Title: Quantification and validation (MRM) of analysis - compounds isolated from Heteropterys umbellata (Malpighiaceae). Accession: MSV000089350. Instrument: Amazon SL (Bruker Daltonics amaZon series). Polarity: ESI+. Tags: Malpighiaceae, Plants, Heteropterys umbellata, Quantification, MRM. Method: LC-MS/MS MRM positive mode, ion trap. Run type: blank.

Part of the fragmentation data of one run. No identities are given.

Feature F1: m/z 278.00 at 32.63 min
picco 275.90: 21; picco 276.30: 10; picco 278.01: 100; picco 278.27: 16

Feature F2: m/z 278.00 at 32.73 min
picco 275.92: 38; picco 277.65: 27; picco 278.00: 100; picco 278.30: 7

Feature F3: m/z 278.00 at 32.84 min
picco 275.99: 15; picco 276.22: 24; picco 277.65: 30; picco 278.08: 100

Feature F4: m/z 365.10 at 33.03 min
picco 363.15: 100; picco 365.32: 35

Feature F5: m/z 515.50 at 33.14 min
picco 181.02: 33; picco 223.05: 54; picco 230.16: 47; picco 251.02: 100; picco 270.92: 45; picco 283.01: 56; picco 325.27: 51; picco 330.86: 41; picco 367.04: 53; picco 384.20: 32; picco 439.40: 46; picco 441.26: 75; picco 496.25: 33; picco 497.27: 90

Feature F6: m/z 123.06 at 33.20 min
picco 95.57: 1; picco 96.05: 1; picco 123.25: 100

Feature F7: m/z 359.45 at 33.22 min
picco 137.15: 1; picco 206.82: 1; picco 209.91: 1; picco 213.15: 1; picco 271.07: 1; picco 301.00: 1; picco 311.29: 1; picco 312.40: 2; picco 331.29: 9; picco 331.74: 1; picco 332.25: 4; picco 341.16: 2; picco 359.31: 100; picco 359.72: 13

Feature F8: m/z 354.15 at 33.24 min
picco 129.16: 2; picco 131.08: 3; picco 209.00: 3; picco 253.11: 3; picco 265.05: 5; picco 295.23: 9; picco 296.05: 3; picco 313.25: 14; picco 317.02: 3; picco 331.31: 100; picco 331.73: 10; picco 335.17: 11; picco 335.61: 3; picco 354.31: 12

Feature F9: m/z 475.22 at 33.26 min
picco 137.15: 35; picco 197.10: 42; picco 238.95: 51; picco 255.10: 33; picco 272.03: 42; picco 285.08: 54; picco 326.11: 30; picco 327.13: 51; picco 345.08: 32; picco 387.17: 32; picco 397.11: 31; picco 401.12: 100; picco 415.22: 34; picco 457.16: 62

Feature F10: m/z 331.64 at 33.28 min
picco 125.44: 1; picco 311.20: 10; picco 311.68: 1; picco 313.31: 13; picco 313.72: 1; picco 331.33: 100; picco 331.73: 12

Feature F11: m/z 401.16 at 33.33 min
picco 153.32: 37; picco 195.07: 26; picco 252.98: 100; picco 253.19: 10; picco 253.46: 6; picco 271.07: 78; picco 271.54: 5; picco 327.07: 83; picco 327.54: 5; picco 328.07: 56; picco 328.57: 40

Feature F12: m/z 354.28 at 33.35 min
picco 123.12: 5; picco 137.09: 3; picco 195.09: 3; picco 206.98: 3; picco 209.00: 5; picco 237.06: 3; picco 295.21: 7; picco 313.23: 20; picco 317.05: 3; picco 331.29: 100; picco 331.75: 11; picco 335.19: 6; picco 354.30: 14; picco 354.62: 3

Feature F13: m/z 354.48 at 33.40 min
picco 131.13: 2; picco 223.01: 3; picco 225.05: 3; picco 265.08: 3; picco 267.07: 3; picco 285.07: 2; picco 295.16: 8; picco 313.24: 16; picco 331.29: 100; picco 331.73: 10; picco 333.21: 3; picco 335.21: 4; picco 336.14: 2; picco 354.31: 14

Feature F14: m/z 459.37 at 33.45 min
picco 209.95: 28; picco 210.97: 44; picco 223.04: 32; picco 236.98: 58; picco 253.00: 35; picco 255.06: 79; picco 298.91: 30; picco 301.11: 28; picco 311.13: 83; picco 329.14: 61; picco 371.12: 49; picco 385.17: 97; picco 423.18: 49; picco 441.20: 100

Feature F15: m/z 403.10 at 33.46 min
picco 192.07: 44; picco 197.06: 100; picco 197.54: 5; picco 254.94: 70; picco 255.38: 2; picco 329.07: 82; picco 329.54: 5; picco 386.17: 7

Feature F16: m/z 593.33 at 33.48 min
picco 176.94: 31; picco 215.04: 45; picco 242.95: 39; picco 276.95: 54; picco 327.07: 39; picco 329.07: 43; picco 345.07: 66; picco 403.07: 43; picco 433.07: 38; picco 473.07: 100; picco 518.28: 54; picco 524.32: 33; picco 574.84: 44; picco 579.70: 38
